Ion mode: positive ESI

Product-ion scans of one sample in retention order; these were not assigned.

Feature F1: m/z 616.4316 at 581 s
mz 191.9582 abund 190
mz 227.9278 abund 237
mz 243.9379 abund 202
mz 245.9376 abund 373
mz 246.9193 abund 221
mz 247.9352 abund 395
mz 248.9195 abund 231
mz 265.9471 abund 313
mz 269.9401 abund 225
mz 274.9312 abund 218
mz 289.9429 abund 228
mz 329.9628 abund 405
mz 331.9540 abund 348
mz 351.9626 abund 199
mz 393.9790 abund 202
mz 411.9813 abund 266
mz 413.9802 abund 240
mz 455.9862 abund 411
mz 477.9924 abund 525
mz 540.0079 abund 683
mz 558.0189 abund 354
mz 616.4310 abund 999

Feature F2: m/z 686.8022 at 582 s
mz 99.0752 abund 136
mz 137.1070 abund 132
mz 217.1022 abund 110
mz 234.8315 abund 125
mz 244.1558 abund 110
mz 255.1928 abund 110
mz 262.7037 abund 129
mz 277.1692 abund 114
mz 279.2014 abund 121
mz 287.1944 abund 170
mz 293.1355 abund 121
mz 344.9043 abund 170
mz 390.3081 abund 121
mz 403.2566 abund 291
mz 447.2996 abund 148
mz 467.3203 abund 170
mz 474.3160 abund 140
mz 624.4126 abund 121
mz 683.4771 abund 318
mz 683.9717 abund 117
mz 684.5496 abund 269
mz 686.8065 abund 999

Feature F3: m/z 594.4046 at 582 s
mz 150.0602 abund 217
mz 157.0472 abund 277
mz 196.0779 abund 265
mz 234.9543 abund 217
mz 247.1063 abund 253
mz 283.2729 abund 253
mz 310.3159 abund 999
mz 311.3189 abund 301
mz 345.1693 abund 253
mz 422.8910 abund 265
mz 427.0128 abund 277
mz 457.2815 abund 277
mz 533.3121 abund 253
mz 573.0719 abund 217
mz 591.4128 abund 759
mz 591.4656 abund 337
mz 591.5921 abund 337
mz 592.4663 abund 301

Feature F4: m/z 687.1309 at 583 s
mz 157.1237 abund 70
mz 179.9803 abund 55
mz 219.1572 abund 53
mz 224.1687 abund 59
mz 247.8315 abund 85
mz 265.1058 abund 57
mz 302.8237 abund 97
mz 363.9138 abund 72
mz 373.9656 abund 59
mz 390.7459 abund 70
mz 415.9406 abund 55
mz 518.3132 abund 57
mz 563.6526 abund 80
mz 643.0220 abund 57
mz 666.5367 abund 70
mz 683.4611 abund 91
mz 683.5253 abund 85
mz 685.2117 abund 65
mz 685.4330 abund 281
mz 685.4812 abund 108
mz 685.5582 abund 91
mz 687.1393 abund 999

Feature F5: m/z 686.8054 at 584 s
mz 87.0430 abund 96
mz 117.0883 abund 93
mz 207.1017 abund 106
mz 207.1403 abund 103
mz 267.1780 abund 141
mz 351.2249 abund 89
mz 358.2391 abund 106
mz 381.2438 abund 113
mz 401.2449 abund 110
mz 403.2424 abund 202
mz 438.2911 abund 141
mz 447.3249 abund 117
mz 467.3133 abund 89
mz 487.3216 abund 117
mz 602.9780 abund 110
mz 642.6206 abund 124
mz 665.4589 abund 106
mz 679.4493 abund 110
mz 679.4836 abund 93
mz 683.4719 abund 151
mz 683.5434 abund 199
mz 686.7980 abund 999

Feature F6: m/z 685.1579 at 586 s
mz 108.0873 abund 454
mz 173.0965 abund 439
mz 179.0844 abund 469
mz 186.1223 abund 394
mz 217.1075 abund 454
mz 220.1350 abund 696
mz 244.1729 abund 409
mz 290.1248 abund 394
mz 295.0855 abund 469
mz 349.1483 abund 454
mz 373.0739 abund 439
mz 390.3126 abund 636
mz 641.0106 abund 454
mz 641.9433 abund 530
mz 642.9924 abund 500
mz 654.3986 abund 439
mz 681.1877 abund 484
mz 681.5731 abund 424
mz 681.7166 abund 515
mz 682.5298 abund 454
mz 683.2859 abund 530
mz 683.5129 abund 999

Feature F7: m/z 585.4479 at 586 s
mz 80.9439 abund 52
mz 82.9478 abund 27
mz 158.9744 abund 30
mz 175.0440 abund 32
mz 248.8483 abund 27
mz 278.2130 abund 23
mz 280.2657 abund 65
mz 281.2974 abund 39
mz 289.1391 abund 29
mz 309.2113 abund 29
mz 320.1474 abund 25
mz 337.1704 abund 23
mz 357.2050 abund 23
mz 454.1768 abund 31
mz 516.3770 abund 28
mz 541.0082 abund 27
mz 553.2641 abund 27
mz 559.0352 abund 23
mz 582.3494 abund 38
mz 582.8350 abund 32
mz 583.8765 abund 23
mz 585.4487 abund 999

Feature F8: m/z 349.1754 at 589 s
mz 89.0518 abund 827
mz 123.0390 abund 758
mz 134.0921 abund 724
mz 135.9650 abund 964
mz 159.9705 abund 655
mz 171.9796 abund 551
mz 189.0055 abund 724
mz 194.9735 abund 999
mz 217.0706 abund 689
mz 264.9902 abund 620
mz 291.1657 abund 792
mz 293.0481 abund 896
mz 294.1945 abund 724
mz 297.0497 abund 964
mz 304.1351 abund 792
mz 314.1131 abund 620
mz 315.1955 abund 758
mz 320.1748 abund 724
mz 331.1839 abund 689
mz 333.3008 abund 724
mz 347.1693 abund 999

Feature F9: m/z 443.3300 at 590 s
mz 121.0999 abund 57
mz 124.1262 abund 31
mz 134.0897 abund 29
mz 137.0597 abund 37
mz 171.1191 abund 38
mz 191.1816 abund 25
mz 240.9008 abund 44
mz 255.0779 abund 37
mz 269.0782 abund 26
mz 273.0452 abund 23
mz 281.2672 abund 23
mz 315.1737 abund 38
mz 323.0020 abund 25
mz 353.2068 abund 44
mz 377.0219 abund 28
mz 441.3197 abund 177
mz 443.3363 abund 999

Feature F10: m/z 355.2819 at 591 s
mz 123.0398 abund 47
mz 130.9947 abund 40
mz 208.9218 abund 39
mz 220.8667 abund 31
mz 227.0944 abund 30
mz 229.0234 abund 31
mz 253.1901 abund 24
mz 267.1617 abund 24
mz 268.1693 abund 39
mz 273.1539 abund 30
mz 279.1615 abund 25
mz 294.8269 abund 49
mz 309.0720 abund 37
mz 314.9808 abund 31
mz 331.2805 abund 24
mz 351.2643 abund 33
mz 353.1862 abund 62
mz 353.2137 abund 31
mz 353.3619 abund 45
mz 355.2819 abund 999

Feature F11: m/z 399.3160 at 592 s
mz 82.9482 abund 218
mz 117.9613 abund 260
mz 131.0862 abund 145
mz 131.0994 abund 151
mz 133.9770 abund 266
mz 148.9570 abund 206
mz 169.9565 abund 194
mz 177.9831 abund 145
mz 178.0028 abund 176
mz 178.9832 abund 145
mz 346.0031 abund 266
mz 346.7244 abund 145
mz 358.9372 abund 176
mz 360.2307 abund 206
mz 367.9950 abund 902
mz 369.0071 abund 442
mz 378.0037 abund 999
mz 379.2546 abund 145
mz 387.0093 abund 533
mz 388.0108 abund 206
mz 396.3739 abund 206
mz 397.3014 abund 860

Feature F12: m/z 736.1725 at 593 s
mz 99.0764 abund 143
mz 134.0396 abund 170
mz 149.0293 abund 115
mz 157.1262 abund 182
mz 181.0871 abund 139
mz 221.0294 abund 135
mz 277.1368 abund 115
mz 295.2174 abund 131
mz 298.1230 abund 107
mz 357.2191 abund 151
mz 388.2365 abund 119
mz 403.1726 abund 111
mz 406.2289 abund 111
mz 473.9837 abund 115
mz 554.3702 abund 119
mz 630.8876 abund 127
mz 716.1720 abund 107
mz 732.4975 abund 119
mz 733.0244 abund 127
mz 733.2510 abund 135
mz 733.5978 abund 151
mz 736.1687 abund 999
